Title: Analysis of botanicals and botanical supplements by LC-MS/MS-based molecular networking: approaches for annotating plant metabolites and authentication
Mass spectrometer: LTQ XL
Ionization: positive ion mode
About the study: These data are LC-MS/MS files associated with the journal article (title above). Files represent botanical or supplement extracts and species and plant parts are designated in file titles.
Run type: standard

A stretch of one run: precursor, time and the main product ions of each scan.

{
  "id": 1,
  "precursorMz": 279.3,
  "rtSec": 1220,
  "peak_list": [[123.0,12],[151.0,14],[177.1,11],[191.1,23],[201.2,10],[215.3,11],[219.1,33],[221.0,70],[223.1,19],[233.0,25],[243.1,26],[249.4,9],[251.0,10],[261.2,100]]
}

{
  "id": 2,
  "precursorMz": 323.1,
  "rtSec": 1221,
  "peak_list": [[123.0,12],[137.0,13],[193.1,16],[209.0,32],[223.2,12],[234.0,10],[235.1,56],[249.2,12],[263.2,31],[264.1,14],[265.1,100],[277.2,18],[304.2,26],[305.2,62]]
}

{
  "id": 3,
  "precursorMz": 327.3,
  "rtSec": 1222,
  "peak_list": [[123.0,30],[125.0,21],[132.9,16],[137.0,29],[139.0,17],[197.1,66],[251.1,16],[252.9,37],[269.1,18],[282.1,19],[308.5,27],[309.1,100],[310.4,25],[327.1,32]]
}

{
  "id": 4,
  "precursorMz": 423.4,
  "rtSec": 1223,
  "peak_list": [[195.2,17],[235.1,39],[236.9,19],[251.1,26],[264.9,16],[293.2,27],[295.3,15],[309.2,35],[335.2,50],[349.3,20],[361.3,18],[363.4,64],[365.3,57],[405.3,100]]
}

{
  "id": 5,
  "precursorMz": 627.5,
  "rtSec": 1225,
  "peak_list": [[267.3,58],[307.3,51],[308.9,39],[337.3,58],[339.2,100],[365.4,61],[367.2,40],[375.4,67],[437.3,40],[497.4,93],[567.5,69],[608.7,38],[609.5,90],[620.0,43]]
}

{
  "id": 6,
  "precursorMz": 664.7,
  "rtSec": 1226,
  "peak_list": [[357.4,27],[361.0,28],[544.3,53],[575.7,41],[578.4,30],[586.9,29],[594.1,31],[605.3,44],[606.2,29],[616.4,31],[620.5,27],[627.8,79],[647.5,75],[664.5,100]]
}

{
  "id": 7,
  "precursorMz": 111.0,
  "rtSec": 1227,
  "peak_list": [[54.8,8],[67.2,3],[68.9,64],[81.0,6],[82.9,52],[90.7,9],[93.0,37],[99.2,100],[100.2,2],[107.5,4],[108.2,15],[111.0,28]]
}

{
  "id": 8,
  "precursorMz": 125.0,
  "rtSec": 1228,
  "peak_list": [[57.0,3],[68.9,7],[79.0,6],[80.8,13],[82.1,2],[83.0,20],[97.0,92],[107.0,100],[124.9,6]]
}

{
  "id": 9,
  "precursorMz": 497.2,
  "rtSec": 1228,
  "peak_list": [[209.0,27],[237.1,30],[251.1,30],[265.3,34],[267.3,27],[293.1,41],[295.2,36],[309.3,49],[367.2,70],[381.4,27],[423.3,31],[437.4,51],[439.4,24],[479.3,100]]
}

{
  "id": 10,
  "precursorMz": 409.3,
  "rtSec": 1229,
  "peak_list": [[237.1,37],[279.0,31],[291.2,27],[295.2,25],[321.2,24],[337.3,18],[347.2,27],[348.2,18],[349.3,100],[351.2,56],[363.3,20],[377.2,18],[390.3,25],[391.3,89]]
}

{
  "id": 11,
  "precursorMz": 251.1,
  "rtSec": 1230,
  "peak_list": [[98.8,29],[123.0,8],[163.0,2],[174.9,100],[191.0,4],[193.1,17],[195.2,3],[205.1,5],[209.1,4],[215.2,4],[233.1,18]]
}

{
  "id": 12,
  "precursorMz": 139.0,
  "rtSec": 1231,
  "peak_list": [[56.8,2],[68.9,4],[81.1,7],[82.9,3],[92.9,14],[94.9,18],[97.0,56],[98.8,2],[109.0,3],[110.2,9],[110.9,34],[120.9,100],[139.0,15]]
}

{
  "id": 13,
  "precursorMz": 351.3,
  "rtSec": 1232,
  "peak_list": [[178.9,9],[235.2,11],[237.2,16],[249.2,11],[251.1,7],[263.1,29],[275.1,9],[277.2,13],[291.1,65],[293.3,100],[305.2,21],[307.2,12],[315.3,8],[333.2,55]]
}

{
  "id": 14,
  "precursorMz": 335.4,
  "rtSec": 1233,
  "peak_list": [[181.1,16],[217.1,16],[221.1,15],[235.1,15],[247.2,37],[273.2,11],[275.1,53],[276.4,13],[277.2,100],[289.1,27],[292.3,15],[317.2,67],[320.3,11],[321.2,88]]
}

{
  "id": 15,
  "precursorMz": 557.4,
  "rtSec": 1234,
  "peak_list": [[237.0,9],[283.5,18],[295.3,11],[309.2,9],[311.2,35],[312.5,10],[369.2,6],[397.4,7],[409.3,7],[427.2,13],[497.4,7],[499.5,8],[539.4,18],[557.6,100]]
}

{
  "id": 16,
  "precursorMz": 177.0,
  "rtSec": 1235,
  "peak_list": [[89.0,7],[98.9,100],[106.9,5],[119.0,11],[121.0,19],[131.0,10],[133.0,13],[135.0,45],[146.9,4],[149.1,56],[159.0,90],[161.0,3],[164.8,3],[177.2,5]]
}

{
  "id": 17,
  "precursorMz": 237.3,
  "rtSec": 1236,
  "peak_list": [[109.0,8],[121.0,6],[122.9,25],[137.0,11],[151.0,8],[161.1,9],[177.1,37],[179.0,52],[191.1,23],[195.1,10],[196.1,9],[201.1,18],[209.0,9],[219.1,100]]
}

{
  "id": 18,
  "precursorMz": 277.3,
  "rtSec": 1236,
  "peak_list": [[123.0,7],[189.1,8],[201.2,10],[203.1,7],[214.8,7],[217.1,8],[219.1,20],[231.1,16],[233.2,7],[235.1,100],[241.1,14],[249.2,7],[259.1,98],[277.2,6]]
}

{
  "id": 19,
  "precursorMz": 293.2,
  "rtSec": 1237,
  "peak_list": [[122.9,15],[163.1,23],[179.1,20],[195.2,10],[205.1,25],[217.1,10],[233.1,33],[235.1,83],[247.1,20],[251.1,11],[257.2,11],[265.1,10],[275.2,100],[293.2,10]]
}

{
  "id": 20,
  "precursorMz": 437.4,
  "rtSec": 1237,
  "peak_list": [[191.1,17],[193.1,26],[235.2,17],[251.1,18],[265.2,18],[279.3,17],[307.3,46],[335.2,17],[349.2,21],[377.3,61],[379.1,33],[391.4,24],[419.3,100],[437.4,49]]
}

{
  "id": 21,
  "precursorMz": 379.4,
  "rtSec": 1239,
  "peak_list": [[248.5,17],[265.1,35],[279.2,38],[291.2,49],[293.2,42],[305.3,20],[317.4,29],[319.2,64],[320.5,25],[321.4,84],[333.3,25],[343.1,21],[361.2,100],[362.0,14]]
}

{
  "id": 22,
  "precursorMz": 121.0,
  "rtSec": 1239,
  "peak_list": [[78.9,20],[93.0,100],[105.0,31],[121.1,40]]
}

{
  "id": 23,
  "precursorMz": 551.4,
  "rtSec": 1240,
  "peak_list": [[291.2,19],[298.5,27],[307.2,26],[451.3,19],[463.5,23],[479.4,32],[489.5,19],[491.4,43],[493.3,26],[507.5,24],[515.4,23],[532.3,35],[533.4,100],[551.5,23]]
}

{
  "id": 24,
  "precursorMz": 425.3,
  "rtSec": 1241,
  "peak_list": [[209.1,30],[237.1,54],[251.2,29],[295.2,100],[307.1,34],[311.2,29],[323.3,26],[337.3,38],[351.3,39],[364.6,32],[365.3,52],[367.3,48],[406.4,65],[407.4,78]]
}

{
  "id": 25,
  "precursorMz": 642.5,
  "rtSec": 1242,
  "peak_list": [[379.4,57],[411.8,73],[426.3,43],[472.7,42],[512.3,100],[541.8,61],[551.1,64],[560.0,38],[565.0,58],[583.0,39],[623.6,77],[624.4,79],[627.8,45],[642.3,47]]
}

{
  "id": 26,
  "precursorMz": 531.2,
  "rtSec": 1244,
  "peak_list": [[197.0,56],[211.1,74],[235.1,31],[237.1,25],[253.1,48],[267.1,29],[271.1,75],[291.3,23],[325.3,38],[327.2,34],[341.2,66],[369.3,19],[401.3,100],[513.0,80]]
}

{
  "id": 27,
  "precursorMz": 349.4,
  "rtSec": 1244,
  "peak_list": [[151.1,10],[207.0,10],[235.1,14],[249.1,15],[261.2,15],[273.3,9],[287.1,11],[289.2,31],[291.2,98],[305.1,11],[313.3,14],[319.3,9],[331.2,100],[349.4,66]]
}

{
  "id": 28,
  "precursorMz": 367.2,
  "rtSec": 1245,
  "peak_list": [[123.0,21],[137.0,13],[179.1,14],[235.2,12],[237.1,100],[265.1,14],[279.2,31],[293.2,30],[307.2,28],[308.6,14],[309.3,21],[321.0,17],[348.4,30],[349.3,40]]
}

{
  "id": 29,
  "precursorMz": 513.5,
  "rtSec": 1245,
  "peak_list": [[237.1,9],[267.1,8],[311.3,9],[323.1,7],[325.3,10],[353.2,8],[383.2,15],[425.2,7],[427.5,7],[439.3,6],[453.4,7],[494.5,10],[495.5,26],[513.5,100]]
}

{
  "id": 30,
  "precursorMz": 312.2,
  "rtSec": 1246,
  "peak_list": [[101.9,16],[142.9,18],[165.1,20],[181.3,23],[215.2,23],[237.1,39],[252.0,20],[253.2,41],[254.2,31],[256.2,24],[265.0,18],[293.3,100],[294.2,48],[312.3,34]]
}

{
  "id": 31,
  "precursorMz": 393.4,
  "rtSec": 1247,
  "peak_list": [[218.9,12],[277.2,14],[279.2,17],[293.3,13],[305.3,50],[325.3,13],[331.3,23],[333.3,82],[335.3,65],[347.1,12],[349.4,12],[375.2,100],[376.3,13],[393.2,55]]
}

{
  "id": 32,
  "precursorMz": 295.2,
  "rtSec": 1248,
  "peak_list": [[123.0,18],[136.9,7],[165.0,8],[179.1,9],[181.1,9],[195.0,21],[207.2,25],[221.0,12],[223.1,8],[235.1,11],[237.0,100],[249.1,24],[259.1,12],[277.3,86]]
}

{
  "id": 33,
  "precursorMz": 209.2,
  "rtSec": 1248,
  "peak_list": [[107.1,10],[125.0,17],[135.0,23],[137.0,10],[149.0,23],[151.0,31],[153.1,28],[162.9,27],[167.0,34],[173.1,10],[181.2,16],[191.1,100],[193.1,76],[209.1,14]]
}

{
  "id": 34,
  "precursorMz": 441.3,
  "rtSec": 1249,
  "peak_list": [[137.0,28],[179.1,20],[181.0,35],[193.2,20],[237.1,57],[251.2,67],[253.0,22],[295.2,19],[311.1,100],[325.1,22],[367.3,39],[381.1,40],[383.3,24],[423.4,31]]
}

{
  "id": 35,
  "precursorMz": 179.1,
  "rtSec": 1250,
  "peak_list": [[56.8,8],[106.9,9],[109.0,7],[119.0,10],[121.0,16],[123.0,13],[133.1,7],[135.0,4],[136.9,100],[137.9,5],[151.1,27],[155.9,6],[160.9,65],[179.1,5]]
}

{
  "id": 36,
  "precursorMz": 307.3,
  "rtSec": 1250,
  "peak_list": [[123.0,9],[149.0,17],[179.0,10],[193.1,11],[203.1,9],[219.2,20],[233.2,9],[247.2,98],[249.1,82],[261.0,20],[263.2,13],[265.2,15],[271.3,13],[289.2,100]]
}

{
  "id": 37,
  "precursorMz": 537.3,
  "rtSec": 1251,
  "peak_list": [[237.0,35],[349.2,30],[367.1,25],[407.1,43],[423.4,24],[449.2,36],[463.3,23],[475.4,27],[476.3,28],[477.4,100],[479.5,39],[518.5,70],[519.4,82],[537.5,33]]
}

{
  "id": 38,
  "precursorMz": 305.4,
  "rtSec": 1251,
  "peak_list": [[123.0,9],[177.1,14],[191.2,20],[213.0,12],[217.2,10],[241.2,15],[245.2,22],[247.1,51],[259.2,12],[263.0,10],[269.2,25],[277.2,12],[287.1,99],[305.2,100]]
}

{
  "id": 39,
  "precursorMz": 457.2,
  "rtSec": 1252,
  "peak_list": [[136.8,76],[193.1,46],[197.1,45],[209.2,39],[253.1,55],[267.1,63],[283.3,40],[327.1,50],[341.2,39],[391.2,61],[396.5,42],[421.3,37],[438.5,67],[439.4,100]]
}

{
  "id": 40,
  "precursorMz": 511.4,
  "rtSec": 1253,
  "peak_list": [[250.9,19],[267.1,27],[323.1,32],[337.3,30],[339.1,20],[381.3,93],[393.4,25],[423.4,38],[437.3,28],[451.4,59],[453.3,22],[475.3,22],[492.3,21],[493.3,100]]
}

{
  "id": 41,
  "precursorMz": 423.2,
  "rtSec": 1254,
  "peak_list": [[251.1,22],[265.3,25],[293.2,70],[334.2,21],[335.2,51],[342.2,19],[349.2,30],[361.2,21],[363.3,67],[364.2,21],[365.2,71],[377.3,27],[404.3,37],[405.3,100]]
}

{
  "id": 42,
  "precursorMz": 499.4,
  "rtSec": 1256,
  "peak_list": [[181.1,64],[209.0,51],[237.1,36],[239.1,45],[251.2,52],[253.1,40],[255.0,33],[267.2,40],[295.2,51],[309.3,35],[369.3,100],[439.3,38],[480.5,36],[481.4,36]]
}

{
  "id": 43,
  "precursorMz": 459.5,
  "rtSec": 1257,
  "peak_list": [[181.1,21],[253.2,33],[255.2,28],[269.1,26],[282.3,19],[291.1,27],[329.2,64],[371.2,26],[385.0,21],[401.3,33],[403.3,45],[413.3,24],[441.5,100],[459.5,40]]
}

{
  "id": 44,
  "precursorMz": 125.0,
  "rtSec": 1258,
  "peak_list": [[55.0,2],[67.0,2],[69.0,6],[78.9,6],[80.9,15],[83.0,17],[96.8,89],[107.0,100],[125.0,20]]
}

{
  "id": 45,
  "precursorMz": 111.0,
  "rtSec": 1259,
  "peak_list": [[54.9,9],[57.0,2],[66.9,2],[68.9,53],[81.0,3],[82.9,29],[90.3,4],[93.0,42],[98.3,4],[99.3,100],[100.0,4],[108.0,18],[111.0,27]]
}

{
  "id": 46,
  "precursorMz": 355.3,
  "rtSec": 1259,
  "peak_list": [[209.1,3],[267.0,7],[269.0,21],[284.8,70],[295.3,4],[297.1,5],[313.0,9],[314.0,7],[319.0,4],[324.6,5],[331.0,100],[332.2,45],[337.2,10],[338.8,3]]
}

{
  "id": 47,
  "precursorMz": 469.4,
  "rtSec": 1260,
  "peak_list": [[209.0,31],[235.1,32],[267.1,34],[325.2,29],[337.2,51],[339.2,45],[353.2,41],[381.2,56],[409.4,40],[411.2,31],[433.4,33],[451.1,100],[452.0,32],[469.5,100]]
}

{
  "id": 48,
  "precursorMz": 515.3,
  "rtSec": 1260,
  "peak_list": [[181.1,28],[195.3,22],[237.1,19],[251.1,27],[255.2,20],[297.2,26],[310.4,23],[311.2,50],[325.3,52],[385.3,100],[403.2,21],[441.3,21],[457.5,29],[497.2,44]]
}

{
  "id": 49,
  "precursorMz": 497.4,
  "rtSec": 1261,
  "peak_list": [[250.9,50],[253.1,48],[267.1,32],[283.1,28],[292.9,28],[307.2,28],[309.1,26],[365.3,27],[367.3,77],[409.3,37],[423.4,44],[437.4,44],[451.3,29],[479.2,100]]
}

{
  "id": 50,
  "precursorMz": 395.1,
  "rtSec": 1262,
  "peak_list": [[209.1,22],[237.1,23],[251.2,19],[265.0,22],[275.2,21],[307.2,55],[321.2,31],[335.2,78],[337.2,55],[349.3,37],[359.3,31],[376.5,71],[377.3,100],[386.5,56]]
}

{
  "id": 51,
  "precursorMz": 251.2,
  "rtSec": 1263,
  "peak_list": [[123.0,27],[137.1,13],[163.0,17],[173.1,12],[175.0,19],[177.0,10],[191.1,36],[193.1,86],[195.2,11],[205.1,13],[207.2,10],[208.8,25],[215.2,17],[233.1,100]]
}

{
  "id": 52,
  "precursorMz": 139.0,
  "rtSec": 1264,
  "peak_list": [[68.9,4],[79.0,3],[80.9,7],[83.0,2],[92.9,14],[95.0,15],[96.9,61],[110.4,4],[111.1,29],[121.0,100],[138.9,10]]
}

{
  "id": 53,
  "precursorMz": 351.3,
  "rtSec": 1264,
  "peak_list": [[179.0,10],[193.1,12],[233.1,20],[235.2,17],[237.1,36],[249.2,11],[251.0,11],[263.2,31],[277.2,29],[289.1,15],[291.1,96],[293.2,85],[307.2,13],[333.2,100]]
}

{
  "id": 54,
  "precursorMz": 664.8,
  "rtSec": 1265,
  "peak_list": [[220.9,38],[353.4,26],[451.1,25],[520.4,36],[534.3,29],[535.3,30],[538.2,52],[605.4,71],[607.0,46],[619.3,33],[635.1,41],[646.4,59],[647.5,51],[664.8,100]]
}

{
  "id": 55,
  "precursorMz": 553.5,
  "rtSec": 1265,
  "peak_list": [[193.2,17],[250.9,21],[279.2,22],[307.2,20],[309.2,24],[337.4,18],[365.3,19],[423.3,58],[465.3,18],[479.5,17],[493.3,44],[534.8,35],[535.5,100],[536.6,23]]
}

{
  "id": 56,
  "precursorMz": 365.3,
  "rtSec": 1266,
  "peak_list": [[193.0,12],[209.1,14],[235.2,10],[251.2,13],[261.2,12],[265.2,13],[277.1,46],[303.3,11],[305.1,57],[307.2,58],[319.2,22],[329.1,19],[346.7,12],[347.3,100]]
}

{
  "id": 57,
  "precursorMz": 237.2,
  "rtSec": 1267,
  "peak_list": [[109.0,9],[122.9,36],[124.9,8],[135.0,6],[137.1,7],[147.2,7],[161.1,11],[163.2,15],[177.0,39],[179.1,54],[191.0,16],[195.2,12],[201.2,18],[219.1,100]]
}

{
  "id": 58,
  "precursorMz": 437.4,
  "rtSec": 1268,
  "peak_list": [[151.1,36],[191.1,23],[193.1,27],[265.1,22],[307.0,42],[323.3,27],[349.3,57],[363.4,26],[375.3,29],[377.2,82],[379.4,49],[401.5,29],[419.3,100],[437.4,61]]
}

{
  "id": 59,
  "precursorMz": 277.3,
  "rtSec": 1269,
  "peak_list": [[123.0,8],[149.0,6],[163.0,6],[189.1,24],[191.0,7],[217.1,10],[219.1,30],[221.1,8],[231.0,13],[235.2,100],[236.3,8],[241.0,9],[249.2,6],[259.1,70]]
}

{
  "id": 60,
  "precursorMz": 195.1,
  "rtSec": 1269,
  "peak_list": [[121.2,8],[123.0,17],[124.9,7],[133.0,9],[134.9,30],[136.9,34],[139.0,31],[149.1,33],[153.0,49],[159.1,11],[167.1,23],[176.3,11],[177.1,100],[195.0,7]]
}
